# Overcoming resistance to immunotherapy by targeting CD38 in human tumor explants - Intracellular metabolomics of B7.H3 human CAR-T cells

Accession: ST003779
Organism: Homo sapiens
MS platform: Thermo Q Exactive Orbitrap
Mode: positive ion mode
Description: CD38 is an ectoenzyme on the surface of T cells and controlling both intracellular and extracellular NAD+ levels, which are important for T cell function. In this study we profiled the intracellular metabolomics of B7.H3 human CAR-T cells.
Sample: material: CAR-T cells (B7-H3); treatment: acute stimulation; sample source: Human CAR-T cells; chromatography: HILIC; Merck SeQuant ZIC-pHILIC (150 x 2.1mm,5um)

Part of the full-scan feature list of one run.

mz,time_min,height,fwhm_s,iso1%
218.086,4.47,2.7e5,10,-
351.130,4.47,2.6e5,7,-
297.108,4.49,2.0e6,34,13
200.103,4.49,1.0e6,19,-
254.114,4.49,6.1e5,52,-
269.098,4.49,4.4e5,16,-
167.045,4.49,3.0e5,17,-
341.118,4.49,2.8e5,13,-
107.061,4.51,1.7e6,20,-
128.034,4.51,1.3e6,5,-
199.072,4.51,9.6e5,23,-
282.109,4.51,6.4e5,15,-
192.077,4.51,6.2e5,15,-
116.082,4.51,2.6e5,9,-
213.114,4.51,2.6e5,9,-
217.082,4.53,1.9e6,20,-
321.119,4.53,2.9e5,19,-
403.135,4.53,2.7e5,7,-
103.087,4.55,1.3e6,9,-
115.087,4.55,1.2e6,12,-
180.023,4.55,3.6e5,13,-
247.115,4.55,3.5e5,14,-
168.150,4.55,2.9e5,73,-
148.087,4.57,1.8e6,12,-
261.108,4.57,1.4e6,23,15
334.113,4.57,1.2e6,15,-
164.118,4.57,9.9e5,9,-
182.129,4.57,6.3e5,10,-
238.119,4.57,2.6e5,19,-
258.170,4.57,2.5e5,7,-
118.082,4.59,9.9e5,14,-
115.063,4.59,8.4e5,14,-
252.098,4.59,5.3e5,20,-
281.113,4.59,5.2e5,14,-
116.071,4.59,2.9e5,24,-
153.114,4.59,2.8e5,8,-
124.051,4.59,2.5e5,8,-
289.069,4.61,5.6e5,14,-
114.070,4.61,5.6e5,9,-
117.089,4.61,4.9e5,10,-
